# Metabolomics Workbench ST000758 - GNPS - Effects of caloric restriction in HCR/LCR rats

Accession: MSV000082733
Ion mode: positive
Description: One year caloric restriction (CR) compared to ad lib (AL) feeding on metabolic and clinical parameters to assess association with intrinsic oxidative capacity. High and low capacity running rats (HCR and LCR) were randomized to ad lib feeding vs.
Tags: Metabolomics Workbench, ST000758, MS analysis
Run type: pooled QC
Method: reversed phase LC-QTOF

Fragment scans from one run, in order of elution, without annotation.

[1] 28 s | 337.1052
strong (>30%): 337.1016
medium (5-30%): 136.9381 138.9376 140.9431 172.9043 176.8749 178.8731 194.9043 236.9175 238.9150 277.0727 292.8789 319.1995
weak (<5%): 96.9277 112.8958 238.9344 255.1342 292.8895

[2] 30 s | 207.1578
strong (>30%): 73.0670 207.1616
medium (5-30%): 59.0531 117.0921 130.0630 131.1050 161.1351
weak (<5%): 57.0339 107.0880 119.0880 189.1517

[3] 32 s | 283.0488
strong (>30%): 114.9624 283.0508
medium (5-30%): 102.9707 119.0476 162.9922 171.0256 212.1240 213.1009 223.0936 223.1684
weak (<5%): 71.0468 136.0870 168.0806 241.0969 248.1384

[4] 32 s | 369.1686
strong (>30%): 105.0717 308.9695
medium (5-30%): 59.0591 93.0758 112.8942 136.9354 271.0479 325.0059 352.2466
weak (<5%): 81.0757 282.9958 323.0045

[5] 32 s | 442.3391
strong (>30%): 425.3100 442.3377
medium (5-30%): 59.0515 117.0894 175.1322 233.1739 407.2765
weak (<5%): 115.0765 327.2098 407.3135

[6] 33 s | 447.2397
strong (>30%): 447.2427
medium (5-30%): 59.0614 59.0713 60.0664 283.0487 283.0670 327.0923 370.1472 386.0819 387.1198 411.2847 416.2217 429.0227 429.1893 430.1895
weak (<5%): 297.1341 387.1337 430.1299

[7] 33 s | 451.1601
strong (>30%): 390.9767 395.0968 416.3179 451.1639
medium (5-30%): 331.1236 352.8959 391.1624 416.2995 433.1409 433.1604 433.3220 434.1612 434.3170 434.3464

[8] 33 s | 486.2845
strong (>30%): 486.2815
medium (5-30%): 100.1124 387.1906 405.3362 426.1320 469.3546
weak (<5%): 83.0845 133.0752 177.1136 263.2520 415.3080 451.3194 451.3404 469.3346

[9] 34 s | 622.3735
strong (>30%): 219.1746 387.1797 622.3777
medium (5-30%): 105.0694 203.1421 404.2100 426.1414
weak (<5%): 236.1663 267.1273 425.1313 432.2547 453.1558 560.1324

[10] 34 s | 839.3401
strong (>30%): 453.1668
medium (5-30%): 425.1360 839.3390

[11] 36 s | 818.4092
strong (>30%): 415.2114 432.2381
medium (5-30%): 119.0851 281.1372 387.1800 404.2062 818.4099

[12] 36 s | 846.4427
strong (>30%): 415.2105 432.2370
medium (5-30%): 119.0853 281.1380 846.4404
weak (<5%): 135.0798

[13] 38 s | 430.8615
strong (>30%): 119.0874 133.0638 135.0806 297.1255 414.1939 415.2106
medium (5-30%): 105.0710 279.1202 415.1747
weak (<5%): 91.0539

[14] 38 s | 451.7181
strong (>30%): 416.3098 434.3381
medium (5-30%): 175.1481 323.2759 331.1288 341.2861 387.1951 388.3165 416.3311 433.3254 434.1764
weak (<5%): 67.0566

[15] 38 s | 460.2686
strong (>30%): 119.0847 415.2138 460.2681
medium (5-30%): 135.0803 281.1412 443.2025
weak (<5%): 107.0841 157.0488 199.1153 309.1332 415.1675

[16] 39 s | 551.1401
strong (>30%): 453.1658
medium (5-30%): 551.1382

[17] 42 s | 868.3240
strong (>30%): 453.1663 454.1705

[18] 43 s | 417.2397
strong (>30%): 119.0850 120.0882
medium (5-30%): 121.0917 135.0793 136.0827

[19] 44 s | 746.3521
strong (>30%): 415.2100 432.2388
medium (5-30%): 119.0840 281.1373
weak (<5%): 135.0789 453.1699 746.3563

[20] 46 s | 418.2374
strong (>30%): 119.0847 120.0884
medium (5-30%): 121.0925 133.0643 135.0807 136.0805 137.0844 233.1163 237.1610 249.1112 267.1245
weak (<5%): 122.0935 231.0997 383.1854 383.3323 401.1950 401.2437 401.3407

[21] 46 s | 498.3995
strong (>30%): 283.1735 438.1945 463.3556 481.3622 498.3962
medium (5-30%): 89.0606 133.0859 151.0972 229.0566 230.0597 239.1492 364.1292 364.1471 372.9692 427.3191 437.1950 445.3282 481.1985

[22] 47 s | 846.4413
strong (>30%): 415.2113 432.2377
medium (5-30%): 119.0854 281.1383 846.4426

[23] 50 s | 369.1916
strong (>30%): 313.1208
medium (5-30%): 83.0498 175.0172 257.0574
weak (<5%): 227.0496

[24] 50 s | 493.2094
strong (>30%): 331.1294 395.1006 451.1647 493.2111
medium (5-30%): 175.0163 377.0910 387.1769 387.1912 420.2375 433.1541
weak (<5%): 117.0093 275.0660 321.0311 364.1769 369.1848

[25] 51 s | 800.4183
strong (>30%): 369.1825 415.2105
medium (5-30%): 119.0854 281.1395 313.1192 386.2099 432.2392 800.4161

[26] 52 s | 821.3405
strong (>30%): 453.1657
medium (5-30%): 407.1386 407.1821 437.1927

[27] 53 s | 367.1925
strong (>30%): 133.0629 171.1187 349.3021 350.2881
medium (5-30%): 89.1177 119.0836 156.0923 217.1257 231.1015
weak (<5%): 127.0143

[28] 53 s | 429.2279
strong (>30%): 119.0857 133.1024 313.1198 369.1786 429.2308
medium (5-30%): 59.0646 147.0816 149.1022 175.0227 309.1731 327.1818 368.9867 369.0078 369.1976
weak (<5%): 115.0519 348.2917 394.3036

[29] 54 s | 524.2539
strong (>30%): 451.1640
medium (5-30%): 331.1310 377.0915 387.1945 395.1016 433.1540 507.2250 524.2520

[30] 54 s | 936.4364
strong (>30%): 415.2099 449.1476 522.2434 936.4393
medium (5-30%): 119.0867 281.1404 393.0932 432.2233 432.2457 505.2167
weak (<5%): 135.0799 385.1602 521.2620 873.1323 919.4183

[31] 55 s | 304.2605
strong (>30%): 219.1740
medium (5-30%): 113.0593 161.1302 203.1429 286.9554 287.1648 287.1969 304.2614
weak (<5%): 69.0758 86.0996 195.1327 212.2398 269.2534 287.2234

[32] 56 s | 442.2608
strong (>30%): 442.2570
medium (5-30%): 100.1112 119.0852 279.2302 327.2838 361.3082 389.3360 397.1941 407.3207 425.2061 425.3734
weak (<5%): 69.0380 83.0868 105.0678 135.0876 302.0401 424.3248 425.3225

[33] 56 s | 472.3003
strong (>30%): 88.1132 472.3037
medium (5-30%): 74.0986 102.1323 119.0851 133.0650 173.0962 303.1611 401.3384 437.2370 455.2410 455.3417
weak (<5%): 57.0757 59.0628 412.1603 419.3542 455.3514

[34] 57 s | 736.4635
strong (>30%): 230.2472 437.1888 438.1983 736.4666
medium (5-30%): 321.2358 616.1719 618.1823 676.1866
weak (<5%): 338.2851 351.0861 365.1425 438.1545 536.1625 572.0520 617.1385 676.3279 680.3954 694.1223

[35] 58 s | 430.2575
strong (>30%): 88.1131 133.0634 251.1268 413.1954 430.2569
medium (5-30%): 119.0861 157.1026 225.1858 263.1252 263.2296 279.1150 279.1303 385.2154 395.1830
weak (<5%): 88.0765 105.0767 199.1140 343.1271

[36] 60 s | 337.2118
strong (>30%): 337.2145
medium (5-30%): 133.0660 216.9452 217.0356
weak (<5%): 59.0710 137.0304 144.0950 159.1132 214.9541 279.0883 301.2436 302.2267 319.2589

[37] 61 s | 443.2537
strong (>30%): 59.0620 443.2575
medium (5-30%): 119.0843 147.1216 339.0005 341.2510 357.0043 383.2573 389.3350 407.3553
weak (<5%): 100.1136 214.9530 256.9641 257.0037 322.9919 323.1873 390.3507

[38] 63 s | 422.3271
strong (>30%): 349.0960 405.1617 422.3256
medium (5-30%): 175.0177 293.0333 387.2628 405.2761 405.3102
weak (<5%): 85.0274 95.0861 119.0266 144.1013 195.1238 227.0423 349.1258 363.2587 387.3208

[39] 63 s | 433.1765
strong (>30%): 119.0854 416.2148
medium (5-30%): 120.0892 135.0790 136.0844 282.1418 415.2064 433.1772
weak (<5%): 129.0566 281.1363 296.1181 392.1700

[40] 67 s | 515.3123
strong (>30%): 515.3162
medium (5-30%): 59.0622
weak (<5%): 59.0765 100.1127 101.1231 119.0266 119.0870 184.0675 270.1993 444.3919 457.2912

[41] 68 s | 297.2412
strong (>30%): 149.0228 150.0265 279.2297 280.1595 297.2408
medium (5-30%): 57.0732 67.0577 121.0267 122.0318 206.0873 279.2102
weak (<5%): 91.0586 191.1745 192.9348 205.0854 237.1400 261.2213

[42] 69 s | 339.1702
strong (>30%): 98.9774 158.9953 219.0170 219.0524 227.0489 283.1110
medium (5-30%): 114.9634 159.0306 177.0076 219.0372 219.1416 237.0292 256.9681 278.9550 279.0894 321.2806
weak (<5%): 303.2641

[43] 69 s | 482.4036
strong (>30%): 184.0729
medium (5-30%): 125.0006 133.0831 283.1763 411.3205 429.3348 447.3469 447.3761 465.3639 482.4037
weak (<5%): 86.0965 89.0599 279.2300 373.1021 401.3378

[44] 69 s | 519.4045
strong (>30%): 184.0730 501.3213 519.4091
medium (5-30%): 104.1086 105.0727 105.1122 119.0864 124.9973 185.0777 256.9632 323.2798 337.0184 389.3423 393.0895 416.9890 501.3775 501.4010 502.2884

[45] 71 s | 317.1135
strong (>30%): 256.9629 282.2494 317.1152
medium (5-30%): 98.9771 196.9133 196.9697 246.2263 257.0157 264.2353 274.9738 300.2642
weak (<5%): 95.0839 136.9205 172.9417 196.9512 214.9596 231.0904 281.2393

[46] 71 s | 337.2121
strong (>30%): 59.0621 337.2169
medium (5-30%): 119.0843 133.0654 187.1143 216.9496 256.9675 279.0891
weak (<5%): 77.0420 159.1180 163.0764 172.9413 207.0216 216.9326 234.9609 274.9727 302.1739 319.1933

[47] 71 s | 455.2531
strong (>30%): 59.0629 455.2555
medium (5-30%): 401.3398 419.3506
weak (<5%): 150.0247 401.3568 401.9819 401.9982

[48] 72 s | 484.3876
strong (>30%): 431.3581 449.3623 467.3654 484.3864
medium (5-30%): 88.1134 133.0874 273.2528 281.2452 291.2310 305.2571 327.2001 389.3408 403.3540 413.3394 421.3626
weak (<5%): 121.1015 184.0721 221.1332

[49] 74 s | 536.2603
strong (>30%): 393.0856 449.1459 501.3920 519.2298 536.2560
medium (5-30%): 105.0700 223.1708 277.2187 279.1229 333.1966 337.0191 339.2416 399.1723 405.2965 465.3713 483.3691 483.3773 519.3992

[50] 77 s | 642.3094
strong (>30%): 642.3041
medium (5-30%): 343.1945 479.1873 526.2566 582.2876
weak (<5%): 104.1086 282.0411 296.0550 399.2263 463.1940 521.3476 523.1999 523.2203 526.2797 526.3335 544.3506 557.1738 625.2590

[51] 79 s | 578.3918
strong (>30%): 520.3398
medium (5-30%): 184.0729 502.3287 578.3918

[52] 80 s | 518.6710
strong (>30%): 184.0729 455.1974 473.1898
medium (5-30%): 88.1119 88.1229 104.1061 135.0844 415.2224 455.1800 458.9757 483.3072 487.7606 496.7751 502.3310

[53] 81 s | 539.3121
strong (>30%): 539.3120
medium (5-30%): 104.1086 337.2754 455.1894 502.3297 504.4204 509.7827
weak (<5%): 162.9433 184.0744 319.1946 439.1976 443.2639 473.1877 499.2248 502.2729 520.3330 521.4184 522.4212

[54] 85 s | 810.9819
strong (>30%): 810.9778
medium (5-30%): 104.1075 520.3391 521.3439 542.3145 551.3067 793.5447
weak (<5%): 247.2073 502.3378 526.3401 526.3488 539.8005 558.2827 582.2748 751.2501 793.4918 793.5167 808.3612

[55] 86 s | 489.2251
strong (>30%): 489.2284
medium (5-30%): 59.0624 119.0846 310.2430 369.1751 416.2210 416.3521 472.2625 472.2883
weak (<5%): 105.0732 119.0522 120.0877 134.0651

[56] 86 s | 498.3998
strong (>30%): 184.0729 185.0760 186.0776
medium (5-30%): 124.9991 327.2040 480.3349 481.3740
weak (<5%): 86.0971

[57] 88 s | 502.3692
strong (>30%): 313.2746 359.2065 361.2753 443.2758 484.2801 485.3470
medium (5-30%): 133.0858 165.0909 177.1119 209.1195 247.2072 291.2314 319.2808
weak (<5%): 89.0598 121.0638 253.1397 315.1758 459.2552

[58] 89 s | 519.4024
strong (>30%): 314.2765 460.2541
medium (5-30%): 146.9818 313.2744 459.1926 459.2493 501.3932 519.4072
weak (<5%): 258.2503 335.2576 451.1569 483.4004 501.3203

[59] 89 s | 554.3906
strong (>30%): 184.0719 496.3400
medium (5-30%): 554.3917
weak (<5%): 478.3287 519.4078

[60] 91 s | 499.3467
strong (>30%): 499.3468
medium (5-30%): 184.0733 185.0765 186.0772 481.3367
weak (<5%): 86.0967 87.1018 104.1090 105.1102 124.9965 127.0050 187.0807 418.3866 443.2727 446.3767 479.3361 482.3869 496.3360
